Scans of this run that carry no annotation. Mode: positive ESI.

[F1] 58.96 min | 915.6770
mz:369.178 intensity:420
mz:433.256 intensity:94
mz:469.383 intensity:207
mz:473.295 intensity:144
mz:529.338 intensity:311
mz:583.364 intensity:86
mz:639.406 intensity:189
mz:709.477 intensity:559
mz:859.515 intensity:1000
mz:898.558 intensity:95

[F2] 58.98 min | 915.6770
mz:287.087 intensity:83
mz:369.191 intensity:614
mz:433.291 intensity:79
mz:469.444 intensity:182
mz:473.319 intensity:76
mz:529.405 intensity:239
mz:583.423 intensity:94
mz:639.365 intensity:312
mz:709.524 intensity:628
mz:859.641 intensity:1000

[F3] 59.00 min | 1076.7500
mz:355.272 intensity:530
mz:584.260 intensity:503
mz:651.723 intensity:1000
mz:663.872 intensity:688
mz:685.409 intensity:549
mz:798.892 intensity:734
mz:837.768 intensity:519
mz:887.689 intensity:775
mz:1016.978 intensity:602
mz:1058.995 intensity:689

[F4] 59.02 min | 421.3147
mz:151.179 intensity:43
mz:156.123 intensity:233
mz:157.170 intensity:52
mz:295.233 intensity:55
mz:365.275 intensity:744
mz:366.330 intensity:90
mz:375.338 intensity:44
mz:385.473 intensity:334
mz:403.434 intensity:1000
mz:404.404 intensity:134

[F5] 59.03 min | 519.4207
mz:151.163 intensity:34
mz:255.260 intensity:54
mz:281.174 intensity:124
mz:463.440 intensity:53
mz:477.482 intensity:42
mz:483.586 intensity:104
mz:487.454 intensity:49
mz:491.977 intensity:42
mz:501.521 intensity:1000
mz:502.499 intensity:142

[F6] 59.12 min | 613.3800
mz:95.086 intensity:24
mz:358.074 intensity:29
mz:444.184 intensity:88
mz:445.188 intensity:116
mz:499.242 intensity:58
mz:500.247 intensity:490
mz:501.251 intensity:1000
mz:556.315 intensity:54
mz:557.315 intensity:321
mz:613.385 intensity:40

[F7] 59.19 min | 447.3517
mz:85.106 intensity:252
mz:141.089 intensity:759
mz:149.002 intensity:89
mz:289.105 intensity:1000
mz:289.772 intensity:29
mz:307.212 intensity:333

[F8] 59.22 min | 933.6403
mz:311.111 intensity:134
mz:673.706 intensity:268
mz:690.580 intensity:114
mz:803.790 intensity:127
mz:821.520 intensity:138
mz:875.584 intensity:191
mz:877.518 intensity:1000
mz:894.440 intensity:116
mz:898.613 intensity:115
mz:915.813 intensity:380

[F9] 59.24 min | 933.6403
mz:317.241 intensity:190
mz:573.371 intensity:171
mz:628.773 intensity:345
mz:661.624 intensity:181
mz:673.604 intensity:668
mz:821.452 intensity:175
mz:877.670 intensity:1000
mz:898.783 intensity:212
mz:915.686 intensity:487
mz:916.786 intensity:210

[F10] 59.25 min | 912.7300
mz:283.100 intensity:577
mz:650.688 intensity:441
mz:651.671 intensity:467
mz:652.594 intensity:1000
mz:713.788 intensity:450
mz:876.959 intensity:549
mz:877.913 intensity:741
mz:894.822 intensity:863
mz:895.825 intensity:595
mz:904.340 intensity:550

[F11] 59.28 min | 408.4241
mz:144.118 intensity:1000
mz:240.220 intensity:150
mz:247.272 intensity:153
mz:254.294 intensity:123
mz:282.258 intensity:166
mz:296.307 intensity:142
mz:310.336 intensity:164
mz:352.414 intensity:170
mz:390.439 intensity:117
mz:391.479 intensity:299

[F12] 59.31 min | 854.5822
mz:183.995 intensity:1000
mz:470.423 intensity:56
mz:550.425 intensity:29
mz:568.411 intensity:31
mz:798.484 intensity:91
mz:799.468 intensity:53
mz:818.897 intensity:39
mz:819.751 intensity:113
mz:836.809 intensity:99
mz:837.748 intensity:110

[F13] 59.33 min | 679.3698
mz:125.001 intensity:55
mz:184.075 intensity:1000
mz:185.078 intensity:150
mz:429.073 intensity:24
mz:437.189 intensity:36
mz:493.255 intensity:180
mz:495.275 intensity:39
mz:549.319 intensity:332
mz:605.383 intensity:133
mz:607.783 intensity:30

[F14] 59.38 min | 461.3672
mz:85.112 intensity:313
mz:99.108 intensity:279
mz:113.099 intensity:128
mz:141.102 intensity:647
mz:155.194 intensity:548
mz:289.173 intensity:1000
mz:303.173 intensity:952
mz:307.246 intensity:330
mz:321.186 intensity:245
mz:443.490 intensity:107

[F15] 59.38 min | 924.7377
mz:311.294 intensity:431
mz:577.679 intensity:569
mz:585.465 intensity:538
mz:586.491 intensity:809
mz:589.600 intensity:304
mz:680.512 intensity:443
mz:777.878 intensity:349
mz:868.308 intensity:1000
mz:906.683 intensity:760
mz:907.966 intensity:398

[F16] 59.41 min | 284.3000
mz:81.106 intensity:30
mz:109.145 intensity:54
mz:149.194 intensity:21
mz:150.187 intensity:25
mz:151.130 intensity:23
mz:165.175 intensity:29
mz:213.224 intensity:28
mz:249.248 intensity:526
mz:266.275 intensity:512
mz:267.268 intensity:1000

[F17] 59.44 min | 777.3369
mz:184.084 intensity:290
mz:385.337 intensity:288
mz:387.343 intensity:266
mz:388.413 intensity:346
mz:390.298 intensity:1000
mz:391.424 intensity:585
mz:392.362 intensity:605
mz:393.332 intensity:267
mz:636.746 intensity:611
mz:760.055 intensity:825

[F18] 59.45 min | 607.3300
mz:241.025 intensity:353
mz:279.064 intensity:1000
mz:280.086 intensity:979
mz:297.101 intensity:362
mz:298.104 intensity:358
mz:336.172 intensity:482
mz:494.223 intensity:802
mz:495.268 intensity:446
mz:550.305 intensity:848
mz:551.325 intensity:855

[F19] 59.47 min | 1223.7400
mz:443.330 intensity:32
mz:499.307 intensity:231
mz:500.312 intensity:269
mz:501.311 intensity:109
mz:555.380 intensity:220
mz:556.386 intensity:268
mz:557.366 intensity:118
mz:611.472 intensity:528
mz:612.454 intensity:1000
mz:613.433 intensity:448

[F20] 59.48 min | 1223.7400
mz:443.207 intensity:29
mz:499.306 intensity:252
mz:500.287 intensity:291
mz:501.276 intensity:91
mz:555.399 intensity:208
mz:556.357 intensity:293
mz:557.339 intensity:97
mz:611.457 intensity:604
mz:612.438 intensity:1000
mz:613.415 intensity:498

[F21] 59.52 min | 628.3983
mz:339.378 intensity:268
mz:341.325 intensity:1000
mz:342.326 intensity:636
mz:343.206 intensity:55
mz:395.453 intensity:72
mz:565.544 intensity:51
mz:592.396 intensity:54
mz:593.620 intensity:141
mz:610.608 intensity:212
mz:611.617 intensity:175

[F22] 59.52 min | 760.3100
mz:184.075 intensity:1000
mz:314.308 intensity:272
mz:760.309 intensity:680

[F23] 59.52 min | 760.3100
mz:183.990 intensity:678
mz:184.915 intensity:20
mz:314.272 intensity:197
mz:508.106 intensity:49
mz:760.315 intensity:1000

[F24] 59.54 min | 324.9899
mz:111.151 intensity:128
mz:165.179 intensity:105
mz:181.176 intensity:82
mz:213.254 intensity:111
mz:253.216 intensity:268
mz:269.236 intensity:218
mz:271.310 intensity:461
mz:293.102 intensity:100
mz:307.250 intensity:1000
mz:308.331 intensity:263

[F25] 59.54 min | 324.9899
mz:205.140 intensity:180
mz:215.008 intensity:159
mz:235.260 intensity:235
mz:241.205 intensity:338
mz:253.203 intensity:594
mz:269.096 intensity:569
mz:271.194 intensity:895
mz:289.353 intensity:683
mz:307.360 intensity:1000
mz:308.303 intensity:886

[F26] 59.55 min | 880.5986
mz:184.056 intensity:489
mz:579.683 intensity:779
mz:607.841 intensity:325
mz:611.355 intensity:1000
mz:625.544 intensity:514
mz:655.518 intensity:186
mz:824.363 intensity:581
mz:862.676 intensity:702
mz:863.887 intensity:320
mz:864.930 intensity:242

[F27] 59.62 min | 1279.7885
mz:609.577 intensity:100
mz:669.462 intensity:79
mz:673.482 intensity:131
mz:675.143 intensity:1000
mz:694.500 intensity:58
mz:858.698 intensity:78
mz:1221.805 intensity:55
mz:1248.173 intensity:95
mz:1249.443 intensity:71
mz:1261.727 intensity:155

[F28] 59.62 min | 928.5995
mz:173.098 intensity:629
mz:174.101 intensity:187
mz:181.028 intensity:553
mz:201.093 intensity:765
mz:202.097 intensity:319
mz:233.120 intensity:167
mz:313.124 intensity:160
mz:369.186 intensity:1000
mz:370.189 intensity:618
mz:784.356 intensity:144

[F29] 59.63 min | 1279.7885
mz:625.558 intensity:141
mz:659.346 intensity:250
mz:674.356 intensity:622
mz:675.529 intensity:1000
mz:698.846 intensity:141
mz:986.436 intensity:130
mz:998.305 intensity:110
mz:1055.781 intensity:191
mz:1259.614 intensity:93
mz:1262.465 intensity:113

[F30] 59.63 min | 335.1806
mz:159.082 intensity:21
mz:213.166 intensity:17
mz:215.145 intensity:33
mz:223.054 intensity:60
mz:243.177 intensity:103
mz:271.208 intensity:100
mz:279.117 intensity:102
mz:283.148 intensity:25
mz:295.149 intensity:59
mz:335.180 intensity:1000

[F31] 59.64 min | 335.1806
mz:193.058 intensity:51
mz:205.097 intensity:58
mz:213.172 intensity:74
mz:215.158 intensity:71
mz:223.060 intensity:220
mz:243.191 intensity:460
mz:271.246 intensity:479
mz:277.231 intensity:85
mz:279.154 intensity:1000
mz:281.109 intensity:84

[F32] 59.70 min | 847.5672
mz:195.036 intensity:160
mz:237.008 intensity:1000
mz:587.600 intensity:345
mz:652.640 intensity:408
mz:706.543 intensity:125
mz:770.588 intensity:271
mz:798.538 intensity:136
mz:829.795 intensity:170
mz:830.830 intensity:151
mz:831.567 intensity:119

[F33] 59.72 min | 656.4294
mz:443.182 intensity:55
mz:499.246 intensity:1000
mz:555.308 intensity:686
mz:611.371 intensity:151

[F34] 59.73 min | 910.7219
mz:283.139 intensity:145
mz:284.068 intensity:44
mz:507.171 intensity:36
mz:551.509 intensity:36
mz:649.651 intensity:102
mz:650.604 intensity:1000
mz:668.537 intensity:45
mz:707.773 intensity:47
mz:839.206 intensity:38
mz:892.789 intensity:172

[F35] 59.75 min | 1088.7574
mz:430.398 intensity:278
mz:463.563 intensity:352
mz:504.465 intensity:325
mz:695.809 intensity:363
mz:748.966 intensity:390
mz:763.637 intensity:294
mz:833.308 intensity:311
mz:1031.439 intensity:709
mz:1070.939 intensity:1000
mz:1071.898 intensity:698

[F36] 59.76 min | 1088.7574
mz:404.386 intensity:529
mz:505.151 intensity:1000
mz:830.644 intensity:952
mz:871.639 intensity:805
mz:941.926 intensity:615
mz:1016.034 intensity:573
mz:1032.758 intensity:823
mz:1062.819 intensity:797
mz:1070.872 intensity:902
mz:1071.757 intensity:630

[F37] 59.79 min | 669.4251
mz:213.157 intensity:61
mz:295.316 intensity:760
mz:311.356 intensity:125
mz:339.989 intensity:187
mz:557.331 intensity:79
mz:574.300 intensity:76
mz:611.503 intensity:1000
mz:613.451 intensity:255
mz:652.086 intensity:780
mz:667.908 intensity:80

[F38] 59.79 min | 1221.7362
mz:443.183 intensity:69
mz:499.245 intensity:1000
mz:555.307 intensity:652
mz:611.370 intensity:142

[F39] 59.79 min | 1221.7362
mz:443.223 intensity:34
mz:499.257 intensity:319
mz:555.327 intensity:293
mz:611.380 intensity:1000

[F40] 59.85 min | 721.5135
mz:183.972 intensity:1000
mz:185.038 intensity:177
mz:360.079 intensity:52
mz:362.257 intensity:198
mz:363.273 intensity:49
mz:423.390 intensity:66
mz:486.462 intensity:49
mz:580.574 intensity:160
mz:665.413 intensity:45
mz:703.596 intensity:169

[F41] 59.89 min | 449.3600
mz:85.093 intensity:297
mz:99.123 intensity:301
mz:141.117 intensity:689
mz:142.111 intensity:572
mz:289.135 intensity:369
mz:290.171 intensity:852
mz:291.187 intensity:955
mz:308.249 intensity:273
mz:309.181 intensity:314
mz:431.458 intensity:1000

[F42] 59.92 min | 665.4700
mz:184.075 intensity:104
mz:440.210 intensity:81
mz:441.210 intensity:49
mz:495.272 intensity:111
mz:496.274 intensity:620
mz:497.278 intensity:856
mz:552.338 intensity:417
mz:553.341 intensity:1000
mz:608.403 intensity:52
mz:609.404 intensity:345

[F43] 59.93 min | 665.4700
mz:552.430 intensity:83
mz:553.407 intensity:142
mz:607.556 intensity:22
mz:608.536 intensity:268
mz:609.457 intensity:1000
mz:610.487 intensity:21

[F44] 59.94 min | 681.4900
mz:369.297 intensity:72
mz:609.301 intensity:157
mz:622.494 intensity:135
mz:623.608 intensity:124
mz:625.299 intensity:485
mz:636.606 intensity:77
mz:645.945 intensity:96
mz:652.461 intensity:210
mz:663.537 intensity:1000
mz:664.738 intensity:159

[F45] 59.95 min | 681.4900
mz:434.181 intensity:131
mz:607.430 intensity:138
mz:609.562 intensity:170
mz:623.929 intensity:111
mz:625.465 intensity:603
mz:628.021 intensity:185
mz:652.461 intensity:176
mz:663.513 intensity:1000
mz:664.550 intensity:133
mz:672.780 intensity:213

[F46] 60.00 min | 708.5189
mz:184.075 intensity:228
mz:185.079 intensity:45
mz:186.079 intensity:23
mz:495.272 intensity:431
mz:551.334 intensity:1000
mz:607.397 intensity:888
mz:663.460 intensity:287

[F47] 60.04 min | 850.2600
mz:184.075 intensity:1000
mz:223.065 intensity:142
mz:281.053 intensity:115
mz:285.012 intensity:162
mz:299.064 intensity:195
mz:341.018 intensity:118
mz:355.073 intensity:802
mz:359.032 intensity:346
mz:446.346 intensity:51
mz:579.377 intensity:71

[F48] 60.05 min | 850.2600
mz:281.079 intensity:190
mz:340.963 intensity:100
mz:355.067 intensity:824
mz:371.137 intensity:221
mz:429.133 intensity:207
mz:445.156 intensity:208
mz:503.077 intensity:279
mz:577.163 intensity:270
mz:579.557 intensity:84
mz:815.091 intensity:1000

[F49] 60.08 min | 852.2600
mz:281.070 intensity:145
mz:355.212 intensity:391
mz:356.171 intensity:299
mz:357.098 intensity:348
mz:371.246 intensity:165
mz:445.188 intensity:124
mz:505.286 intensity:208
mz:579.319 intensity:206
mz:816.744 intensity:515
mz:817.357 intensity:1000

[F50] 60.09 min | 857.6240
mz:116.969 intensity:350
mz:184.075 intensity:385
mz:185.079 intensity:27
mz:195.038 intensity:1000
mz:219.176 intensity:177
mz:275.240 intensity:85
mz:311.300 intensity:27

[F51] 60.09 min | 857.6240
mz:184.055 intensity:54
mz:195.002 intensity:204
mz:203.119 intensity:64
mz:219.151 intensity:1000
mz:275.256 intensity:472
mz:672.464 intensity:34
mz:784.524 intensity:107
mz:801.799 intensity:39
mz:839.802 intensity:69
mz:840.730 intensity:160

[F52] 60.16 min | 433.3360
mz:95.087 intensity:133
mz:97.102 intensity:92
mz:98.985 intensity:400
mz:109.102 intensity:109
mz:147.118 intensity:98
mz:149.025 intensity:1000
mz:210.952 intensity:82
mz:245.000 intensity:158
mz:377.096 intensity:198
mz:415.400 intensity:117

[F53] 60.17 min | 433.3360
mz:127.039 intensity:655
mz:141.044 intensity:734
mz:148.945 intensity:377
mz:275.064 intensity:950
mz:289.093 intensity:1000
mz:293.096 intensity:328
mz:307.181 intensity:307
mz:321.025 intensity:248
mz:377.083 intensity:526
mz:415.412 intensity:677

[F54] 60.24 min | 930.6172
mz:334.257 intensity:372
mz:470.418 intensity:381
mz:659.699 intensity:391
mz:694.429 intensity:353
mz:874.725 intensity:270
mz:895.956 intensity:406
mz:898.589 intensity:327
mz:912.136 intensity:548
mz:912.936 intensity:1000
mz:913.776 intensity:290

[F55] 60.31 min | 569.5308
mz:429.235 intensity:72
mz:457.219 intensity:88
mz:471.279 intensity:66
mz:479.527 intensity:44
mz:497.517 intensity:87
mz:513.295 intensity:1000
mz:533.535 intensity:50
mz:551.564 intensity:349
mz:552.748 intensity:286
mz:553.382 intensity:313

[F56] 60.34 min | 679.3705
mz:90.126 intensity:38
mz:184.075 intensity:1000
mz:185.079 intensity:165
mz:333.387 intensity:41
mz:424.770 intensity:39
mz:448.341 intensity:42
mz:491.439 intensity:39
mz:549.316 intensity:124
mz:605.382 intensity:184
mz:661.440 intensity:47

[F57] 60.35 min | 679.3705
mz:184.031 intensity:344
mz:185.105 intensity:86
mz:567.491 intensity:104
mz:607.526 intensity:170
mz:611.430 intensity:75
mz:621.657 intensity:135
mz:623.470 intensity:545
mz:660.770 intensity:113
mz:661.525 intensity:1000
mz:662.493 intensity:235

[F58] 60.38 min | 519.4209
mz:239.024 intensity:76
mz:254.269 intensity:50
mz:281.320 intensity:116
mz:389.409 intensity:52
mz:447.385 intensity:145
mz:463.371 intensity:53
mz:483.559 intensity:57
mz:500.596 intensity:64
mz:501.513 intensity:1000
mz:502.437 intensity:105

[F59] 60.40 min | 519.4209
mz:239.221 intensity:93
mz:255.201 intensity:53
mz:263.175 intensity:48
mz:281.328 intensity:97
mz:283.312 intensity:57
mz:447.510 intensity:79
mz:473.508 intensity:54
mz:483.530 intensity:87
mz:501.445 intensity:1000
mz:502.464 intensity:166

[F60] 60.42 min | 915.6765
mz:469.360 intensity:214
mz:638.542 intensity:60
mz:655.720 intensity:172
mz:709.482 intensity:91
mz:786.607 intensity:329
mz:787.526 intensity:1000
mz:857.765 intensity:407
mz:859.670 intensity:116
mz:897.731 intensity:89
mz:898.675 intensity:130

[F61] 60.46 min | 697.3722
mz:305.322 intensity:218
mz:323.333 intensity:1000
mz:340.027 intensity:325
mz:487.300 intensity:73
mz:678.879 intensity:89
mz:680.271 intensity:908

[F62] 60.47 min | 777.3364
mz:184.016 intensity:816
mz:387.282 intensity:344
mz:388.295 intensity:410
mz:390.291 intensity:949
mz:391.309 intensity:757
mz:392.429 intensity:658
mz:636.631 intensity:581
mz:758.837 intensity:399
mz:759.561 intensity:1000
mz:760.375 intensity:339

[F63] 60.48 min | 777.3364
mz:184.078 intensity:659
mz:388.325 intensity:397
mz:390.328 intensity:1000
mz:391.337 intensity:826
mz:392.326 intensity:662
mz:393.326 intensity:390
mz:636.641 intensity:521
mz:758.831 intensity:374
mz:759.598 intensity:688
mz:760.486 intensity:323

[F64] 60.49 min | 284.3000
mz:111.109 intensity:31
mz:142.134 intensity:31
mz:158.183 intensity:90
mz:178.229 intensity:44
mz:247.254 intensity:82
mz:248.275 intensity:351
mz:249.284 intensity:488
mz:256.316 intensity:111
mz:266.308 intensity:716
mz:267.297 intensity:1000

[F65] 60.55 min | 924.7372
mz:467.521 intensity:161
mz:468.407 intensity:616
mz:469.257 intensity:454
mz:650.911 intensity:210
mz:664.782 intensity:211
mz:690.916 intensity:162
mz:706.464 intensity:276
mz:868.593 intensity:244
mz:906.742 intensity:1000
mz:907.889 intensity:486

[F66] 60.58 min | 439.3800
mz:347.354 intensity:33
mz:349.345 intensity:66
mz:367.371 intensity:1000
mz:383.208 intensity:189
mz:384.356 intensity:23
mz:385.374 intensity:74
mz:403.485 intensity:37
mz:420.692 intensity:28
mz:421.442 intensity:594
mz:422.112 intensity:23

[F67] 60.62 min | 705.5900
mz:184.058 intensity:1000
mz:185.059 intensity:295
mz:186.058 intensity:115
mz:564.602 intensity:38
mz:687.646 intensity:159

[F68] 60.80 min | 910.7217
mz:284.247 intensity:501
mz:609.580 intensity:1000
mz:650.573 intensity:817
mz:655.442 intensity:445
mz:750.361 intensity:582
mz:751.443 intensity:683
mz:850.571 intensity:452
mz:854.163 intensity:485
mz:892.796 intensity:938
mz:893.571 intensity:612

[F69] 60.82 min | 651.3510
mz:277.348 intensity:96
mz:295.281 intensity:739
mz:322.035 intensity:397
mz:371.107 intensity:26
mz:579.663 intensity:30
mz:594.568 intensity:23
mz:595.424 intensity:43
mz:632.860 intensity:78
mz:634.245 intensity:1000
mz:635.065 intensity:22

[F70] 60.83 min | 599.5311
mz:313.273 intensity:505
mz:314.314 intensity:86
mz:315.289 intensity:96
mz:527.637 intensity:195
mz:543.382 intensity:401
mz:563.609 intensity:98
mz:580.898 intensity:114
mz:581.608 intensity:1000
mz:582.573 intensity:418
mz:591.172 intensity:106

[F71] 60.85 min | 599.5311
mz:313.353 intensity:766
mz:470.497 intensity:94
mz:473.345 intensity:99
mz:512.612 intensity:97
mz:527.638 intensity:107
mz:543.391 intensity:396
mz:563.446 intensity:200
mz:581.606 intensity:1000
mz:582.578 intensity:723
mz:590.947 intensity:130

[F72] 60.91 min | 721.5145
mz:184.078 intensity:1000
mz:185.061 intensity:195
mz:371.116 intensity:125
mz:386.387 intensity:93
mz:465.518 intensity:73
mz:649.676 intensity:91
mz:661.684 intensity:62
mz:665.532 intensity:109
mz:702.667 intensity:68
mz:703.736 intensity:120

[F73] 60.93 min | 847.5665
mz:576.675 intensity:198
mz:637.401 intensity:1000
mz:706.804 intensity:203
mz:789.621 intensity:233
mz:791.522 intensity:346
mz:792.403 intensity:180
mz:811.800 intensity:182
mz:828.823 intensity:320
mz:829.793 intensity:657
mz:830.909 intensity:335

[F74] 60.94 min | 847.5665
mz:575.587 intensity:251
mz:576.653 intensity:198
mz:637.428 intensity:1000
mz:706.613 intensity:234
mz:770.707 intensity:167
mz:791.665 intensity:420
mz:812.719 intensity:247
mz:828.993 intensity:193
mz:830.040 intensity:767
mz:830.906 intensity:183

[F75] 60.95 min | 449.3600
mz:141.108 intensity:270
mz:142.112 intensity:209
mz:143.105 intensity:69
mz:289.237 intensity:133
mz:290.183 intensity:264
mz:291.149 intensity:275
mz:308.257 intensity:105
mz:309.260 intensity:137
mz:413.480 intensity:138
mz:431.485 intensity:1000

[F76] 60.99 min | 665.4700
mz:184.075 intensity:219
mz:495.272 intensity:70
mz:496.275 intensity:364
mz:497.277 intensity:499
mz:551.334 intensity:52
mz:552.337 intensity:442
mz:553.341 intensity:1000
mz:608.400 intensity:136
mz:609.404 intensity:786
mz:665.463 intensity:178

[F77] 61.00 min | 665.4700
mz:552.446 intensity:75
mz:553.403 intensity:152
mz:608.543 intensity:278
mz:609.479 intensity:1000

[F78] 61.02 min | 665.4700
mz:552.413 intensity:67
mz:553.386 intensity:143
mz:607.701 intensity:23
mz:608.505 intensity:247
mz:609.438 intensity:1000

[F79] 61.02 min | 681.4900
mz:115.088 intensity:211
mz:119.087 intensity:192
mz:227.801 intensity:176
mz:294.165 intensity:244
mz:369.187 intensity:787
mz:370.190 intensity:985
mz:392.016 intensity:196
mz:434.162 intensity:232
mz:454.704 intensity:178
mz:625.296 intensity:1000

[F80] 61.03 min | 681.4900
mz:369.336 intensity:246
mz:370.319 intensity:266
mz:433.282 intensity:219
mz:434.254 intensity:344
mz:622.384 intensity:193
mz:624.445 intensity:183
mz:625.438 intensity:1000
mz:652.407 intensity:383
mz:663.610 intensity:884
mz:664.512 intensity:229

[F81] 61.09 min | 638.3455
mz:337.027 intensity:316
mz:338.030 intensity:144
mz:393.090 intensity:378
mz:394.094 intensity:292
mz:470.124 intensity:109
mz:470.221 intensity:228
mz:525.185 intensity:172
mz:526.188 intensity:583
mz:581.247 intensity:118
mz:582.252 intensity:1000

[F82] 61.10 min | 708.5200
mz:184.075 intensity:1000
mz:185.079 intensity:276
mz:186.080 intensity:133
mz:495.271 intensity:133
mz:551.334 intensity:328
mz:607.397 intensity:288
mz:652.367 intensity:73
mz:663.461 intensity:82

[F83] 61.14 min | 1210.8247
mz:841.692 intensity:181
mz:897.738 intensity:215
mz:899.679 intensity:197
mz:951.610 intensity:221
mz:969.603 intensity:173
mz:989.678 intensity:520
mz:1007.538 intensity:1000
mz:1045.740 intensity:477
mz:1063.848 intensity:560
mz:1101.896 intensity:241

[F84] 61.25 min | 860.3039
mz:314.331 intensity:1000
mz:315.282 intensity:126
mz:608.017 intensity:293
mz:608.822 intensity:36
mz:620.156 intensity:69
mz:650.150 intensity:52
mz:664.136 intensity:43
mz:762.230 intensity:35
mz:841.604 intensity:32
mz:842.836 intensity:50

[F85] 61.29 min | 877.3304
mz:461.498 intensity:89
mz:577.708 intensity:182
mz:578.796 intensity:117
mz:603.882 intensity:70
mz:741.646 intensity:71
mz:765.500 intensity:160
mz:817.573 intensity:75
mz:821.584 intensity:1000
mz:858.861 intensity:165
mz:859.954 intensity:168

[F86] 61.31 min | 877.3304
mz:577.650 intensity:200
mz:578.720 intensity:50
mz:603.597 intensity:123
mz:605.708 intensity:79
mz:765.544 intensity:100
mz:819.707 intensity:50
mz:820.643 intensity:74
mz:821.616 intensity:1000
mz:859.674 intensity:312
mz:860.572 intensity:133

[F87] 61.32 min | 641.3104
mz:195.038 intensity:57
mz:249.227 intensity:64
mz:267.237 intensity:790
mz:339.978 intensity:374
mz:355.410 intensity:130
mz:584.555 intensity:65
mz:622.548 intensity:122
mz:623.713 intensity:600
mz:624.332 intensity:1000
mz:625.170 intensity:57

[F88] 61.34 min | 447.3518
mz:85.097 intensity:224
mz:99.074 intensity:201
mz:141.075 intensity:708
mz:149.018 intensity:110
mz:289.089 intensity:1000
mz:307.206 intensity:323
mz:429.472 intensity:21

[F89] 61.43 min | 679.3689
mz:184.075 intensity:1000
mz:185.079 intensity:143
mz:195.036 intensity:50
mz:255.234 intensity:93
mz:310.281 intensity:43
mz:378.867 intensity:51
mz:417.930 intensity:43
mz:525.354 intensity:111
mz:586.903 intensity:42
mz:605.382 intensity:57

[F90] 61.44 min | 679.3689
mz:184.015 intensity:210
mz:185.236 intensity:45
mz:255.194 intensity:69
mz:451.430 intensity:39
mz:525.393 intensity:228
mz:567.341 intensity:45
mz:622.601 intensity:52
mz:623.397 intensity:1000
mz:661.571 intensity:448
mz:662.534 intensity:142

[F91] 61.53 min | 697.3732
mz:305.342 intensity:237
mz:311.358 intensity:87
mz:323.316 intensity:1000
mz:336.354 intensity:37
mz:337.312 intensity:33
mz:340.040 intensity:333
mz:395.432 intensity:128
mz:458.397 intensity:70
mz:679.101 intensity:95
mz:680.315 intensity:886

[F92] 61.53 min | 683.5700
mz:252.272 intensity:123
mz:253.275 intensity:83
mz:264.272 intensity:1000
mz:265.275 intensity:809
mz:282.283 intensity:116
mz:283.286 intensity:91
mz:503.507 intensity:53
mz:505.523 intensity:76
mz:521.518 intensity:65
mz:683.574 intensity:40

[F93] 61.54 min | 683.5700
mz:256.302 intensity:20
mz:264.269 intensity:610
mz:265.249 intensity:462
mz:502.606 intensity:336
mz:503.552 intensity:1000
mz:504.538 intensity:67
mz:505.547 intensity:173
mz:520.627 intensity:100
mz:521.549 intensity:318

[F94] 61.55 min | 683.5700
mz:256.294 intensity:23
mz:264.313 intensity:610
mz:265.305 intensity:486
mz:502.655 intensity:297
mz:503.605 intensity:1000
mz:504.577 intensity:51
mz:505.592 intensity:164
mz:520.588 intensity:89
mz:521.609 intensity:319

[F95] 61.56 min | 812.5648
mz:184.036 intensity:642
mz:185.027 intensity:63
mz:618.184 intensity:50
mz:627.694 intensity:1000
mz:671.606 intensity:44
mz:752.695 intensity:53
mz:777.858 intensity:32
mz:793.860 intensity:40
mz:794.769 intensity:93
mz:795.767 intensity:53

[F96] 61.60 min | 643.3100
mz:267.270 intensity:357
mz:340.013 intensity:88
mz:341.120 intensity:64
mz:342.043 intensity:161
mz:405.171 intensity:21
mz:624.475 intensity:61
mz:625.648 intensity:286
mz:626.338 intensity:1000

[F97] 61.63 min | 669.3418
mz:277.288 intensity:80
mz:283.270 intensity:144
mz:295.284 intensity:1000
mz:340.098 intensity:384
mz:545.540 intensity:353
mz:624.437 intensity:264
mz:640.390 intensity:66
mz:650.576 intensity:177
mz:651.821 intensity:552
mz:652.459 intensity:963

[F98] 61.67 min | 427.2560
mz:197.014 intensity:66
mz:210.993 intensity:58
mz:213.009 intensity:74
mz:229.004 intensity:177
mz:265.077 intensity:149
mz:279.093 intensity:106
mz:281.072 intensity:130
mz:295.088 intensity:61
mz:297.067 intensity:73
mz:427.256 intensity:1000

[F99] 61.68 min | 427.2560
mz:164.988 intensity:65
mz:178.967 intensity:595
mz:194.991 intensity:96
mz:247.069 intensity:968
mz:261.065 intensity:938
mz:263.056 intensity:121
mz:279.079 intensity:69
mz:329.144 intensity:1000
mz:345.158 intensity:76
mz:347.184 intensity:86

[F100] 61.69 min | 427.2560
mz:164.935 intensity:70
mz:178.988 intensity:635
mz:194.977 intensity:108
mz:247.036 intensity:994
mz:261.025 intensity:997
mz:263.038 intensity:120
mz:279.013 intensity:68
mz:329.098 intensity:1000
mz:345.217 intensity:82
mz:347.105 intensity:67

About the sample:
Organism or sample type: Mus musculus
Mass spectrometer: LTQ Orbitrap Velos
Preparation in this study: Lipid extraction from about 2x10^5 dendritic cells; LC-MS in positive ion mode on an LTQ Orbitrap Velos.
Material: dendritic cells
Treatment: untreated
Time: 0 h
Method: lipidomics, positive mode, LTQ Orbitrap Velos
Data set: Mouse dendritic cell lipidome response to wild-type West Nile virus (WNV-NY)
